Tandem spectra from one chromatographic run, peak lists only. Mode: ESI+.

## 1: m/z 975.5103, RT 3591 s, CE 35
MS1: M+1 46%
298.798 7.54
421.287 20.67
429.242 8.10
457.206 9.65
479.447 63.77
499.475 14.05
525.296 15.41
573.311 31.40
597.498 28.86
615.472 100.00
632.875 9.64
633.630 19.23
738.436 71.97
739.806 12.13
792.162 16.06
813.158 19.71
855.712 37.99
933.606 11.98

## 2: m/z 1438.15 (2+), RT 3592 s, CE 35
1922.993 32.32
1935.929 9.50
1938.262 7.60
1941.598 11.49
1944.077 13.84
1959.822 17.64
1968.984 9.64
1972.127 9.62
1972.972 100.00
1977.843 71.19
1979.502 6.60
1980.547 15.83
1984.601 22.08
1990.631 11.55
1992.525 17.26
1993.969 6.61
1997.854 7.35
1998.729 25.39

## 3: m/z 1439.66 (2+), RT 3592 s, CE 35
1839.506 39.26
1865.049 12.30
1879.406 39.65
1912.910 48.58
1918.952 10.50
1936.719 8.43
1951.001 28.08
1958.111 10.52
1960.634 44.36
1963.767 65.43
1970.841 8.98
1978.006 9.09
1980.452 100.00
1985.138 32.08
1987.214 30.79
1992.592 19.49
1997.380 12.66
1998.033 9.18

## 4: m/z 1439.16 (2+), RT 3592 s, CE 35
1879.717 23.60
1895.177 12.35
1909.640 47.56
1912.007 15.75
1919.221 11.88
1924.915 20.69
1927.518 16.46
1929.455 14.17
1950.714 15.27
1957.494 22.58
1963.236 16.17
1971.109 13.18
1971.995 20.59
1976.345 12.63
1982.033 70.12
1984.162 15.26
1990.666 17.81
1999.411 100.00

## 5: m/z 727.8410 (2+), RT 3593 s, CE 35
304.500 31.69
393.353 49.71
402.343 27.00
839.541 5.65
884.725 20.91
934.262 100.00
985.849 21.73

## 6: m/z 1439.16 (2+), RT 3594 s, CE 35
1899.345 6.40
1906.270 8.51
1911.675 4.13
1935.642 6.11
1936.549 6.44
1941.074 9.18
1950.780 4.07
1953.091 9.59
1955.881 21.17
1967.621 9.15
1972.475 43.24
1977.996 12.62
1982.929 4.43
1991.418 8.18
1992.264 100.00
1994.840 4.70
1996.198 43.16
1997.903 20.59

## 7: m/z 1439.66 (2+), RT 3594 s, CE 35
1776.003 22.00
1879.220 21.52
1932.016 12.88
1939.176 21.25
1947.673 33.67
1949.580 100.00
1951.748 15.59
1958.382 27.22
1961.948 54.59
1964.243 15.72
1970.905 11.83
1975.432 14.66
1976.734 55.08
1985.055 21.20
1991.077 17.87
1994.940 98.78
1998.002 29.20
1999.616 77.73

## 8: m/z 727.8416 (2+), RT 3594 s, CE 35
331.340 37.96
415.311 24.91
499.311 17.85
602.022 24.24
609.161 43.19
615.592 34.28
671.145 37.18
695.874 69.38
699.064 100.00
709.861 21.51
1025.465 8.02
1066.521 49.78
1146.095 37.08
1238.548 21.02

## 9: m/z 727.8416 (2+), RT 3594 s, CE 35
296.355 60.35
415.144 43.46
609.362 32.76
693.146 9.47
697.081 19.32
975.062 100.00
1216.313 46.46
1310.051 9.43

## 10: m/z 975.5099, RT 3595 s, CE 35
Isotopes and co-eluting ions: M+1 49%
425.306 11.72
457.405 75.44
458.349 4.02
476.278 5.49
509.245 6.81
579.537 23.49
597.184 21.24
615.430 100.00
633.465 7.79
738.377 30.15
742.607 6.81
813.251 83.89
894.745 19.25
907.773 8.02
915.252 18.84

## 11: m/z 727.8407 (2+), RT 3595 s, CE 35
448.434 57.52
550.979 22.23
609.558 45.43
696.320 31.49
710.450 87.89
972.101 18.85
1182.564 83.06
1373.839 100.00

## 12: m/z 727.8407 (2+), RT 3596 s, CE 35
410.242 7.23
440.581 8.01
590.974 100.00
711.957 8.62
784.192 18.37
852.336 11.93
1085.936 35.25
1153.619 8.62
1283.207 7.05

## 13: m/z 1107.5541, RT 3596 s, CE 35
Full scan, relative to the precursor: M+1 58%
320.132 75.34
412.562 48.44
845.731 100.00
921.359 53.37

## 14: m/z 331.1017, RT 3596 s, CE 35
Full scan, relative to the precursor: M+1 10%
108.873 11.13
126.997 4.62
168.821 100.00
210.948 46.00
225.067 1.46
228.943 1.26
239.147 1.18
253.213 2.33
270.829 5.22
281.138 2.11
287.220 1.01
288.216 1.86
295.212 2.61
299.240 1.93
303.044 1.05
311.990 1.22
313.222 4.75

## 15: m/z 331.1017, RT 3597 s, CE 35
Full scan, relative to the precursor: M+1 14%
108.914 9.14
127.065 2.75
164.828 1.57
168.897 100.00
210.899 48.34
225.187 2.33
229.176 1.50
253.181 3.48
270.852 8.36
285.338 3.14
299.217 2.53
313.237 5.39

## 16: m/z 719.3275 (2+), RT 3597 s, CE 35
548.391 40.62
602.387 46.29
682.989 100.00
702.312 37.18
703.526 13.56
784.386 96.24

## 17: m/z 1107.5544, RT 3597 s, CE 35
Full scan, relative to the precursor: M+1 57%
848.109 37.43
952.424 100.00
1098.039 30.30

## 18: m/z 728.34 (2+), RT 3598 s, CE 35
274.324 22.69
594.754 100.00
599.511 56.84
638.679 70.12
691.457 19.56

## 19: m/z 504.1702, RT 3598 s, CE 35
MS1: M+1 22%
156.035 12.79
158.072 1.31
210.922 100.00
246.140 2.00
270.743 89.06
288.850 2.19
331.114 73.19
384.061 3.35
413.818 5.25
423.684 1.05
444.286 5.18
445.102 2.75
456.446 2.17
462.231 3.99
486.229 2.00

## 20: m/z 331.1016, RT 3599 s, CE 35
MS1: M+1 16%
108.969 7.11
126.893 2.89
138.977 3.51
168.921 100.00
210.875 44.26
225.089 1.48
229.017 1.09
270.218 2.46
270.893 5.09
281.108 1.08
288.309 1.01
295.147 3.03
313.126 7.74
316.072 2.02

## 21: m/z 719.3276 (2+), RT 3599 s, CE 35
309.667 42.19
433.303 66.55
593.654 49.17
625.431 29.64
628.647 45.09
644.271 62.99
649.096 47.88
702.571 41.16
765.411 39.62
798.183 100.00
851.241 74.51
977.456 70.46
1035.520 62.35
1059.116 31.64

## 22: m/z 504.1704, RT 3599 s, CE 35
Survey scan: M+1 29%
155.986 15.10
158.018 2.68
174.181 3.02
210.980 73.44
270.094 2.49
270.812 51.81
311.234 1.46
330.873 100.00
403.124 1.65
444.174 2.61
455.687 3.42
462.116 1.43
466.025 2.41
468.754 1.09
487.329 1.90
492.958 2.07

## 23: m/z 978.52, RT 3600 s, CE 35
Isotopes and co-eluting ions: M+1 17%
294.171 100.00
500.596 37.40
524.230 82.32
814.545 27.20
934.125 24.77
935.745 47.24
942.375 62.89
949.784 11.78
960.067 41.36

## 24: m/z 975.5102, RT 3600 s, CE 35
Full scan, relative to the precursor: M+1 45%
373.357 6.71
403.279 10.19
439.281 26.32
457.302 41.97
458.028 16.97
488.419 23.72
562.545 9.20
579.512 26.56
597.660 47.22
615.251 100.00
616.248 31.88
632.272 12.55
633.017 54.05
633.774 13.70
649.542 16.05
738.284 17.24
795.145 9.62
813.256 87.40

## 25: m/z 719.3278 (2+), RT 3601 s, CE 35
309.366 17.09
393.523 29.61
473.635 9.12
517.484 34.18
537.599 32.69
546.203 10.77
676.652 11.74
702.556 24.19
705.367 87.70
737.163 8.31
739.212 20.90
886.638 76.81
904.960 72.90
907.690 19.26
949.863 35.89
957.952 38.04
965.375 100.00
1137.776 31.84

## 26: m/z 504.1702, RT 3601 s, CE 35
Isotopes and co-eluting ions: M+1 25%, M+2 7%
156.059 30.25
210.994 89.31
270.235 39.43
270.893 60.55
329.156 5.40
330.385 14.66
331.015 100.00
402.167 2.09
402.924 1.52
456.328 4.13
462.136 4.29
483.832 6.90
486.035 6.94

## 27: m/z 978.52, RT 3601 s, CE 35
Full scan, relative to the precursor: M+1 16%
311.135 92.92
422.684 60.94
423.314 30.20
440.102 47.00
579.979 38.72
616.221 60.84
617.356 10.85
634.785 16.48
891.415 100.00
921.826 33.28
930.142 38.45
960.692 16.58

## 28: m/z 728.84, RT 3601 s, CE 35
364.952 26.61
569.489 12.88
573.565 9.69
612.450 15.26
673.842 100.00
711.661 19.37

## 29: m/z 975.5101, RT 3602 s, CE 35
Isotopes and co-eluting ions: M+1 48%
269.698 14.55
303.353 7.84
439.432 3.92
480.156 39.84
647.307 9.64
681.284 100.00
701.158 21.85
814.109 33.25

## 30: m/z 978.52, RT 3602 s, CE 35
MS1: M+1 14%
474.262 27.83
560.279 42.97
653.324 39.62
770.275 34.45
865.942 100.00

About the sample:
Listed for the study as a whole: food metagenome, blank sample
MS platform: LTQ-FT (Thermo Fisher Scientific)
This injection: food: Pork hum; organism: food metagenome
Title: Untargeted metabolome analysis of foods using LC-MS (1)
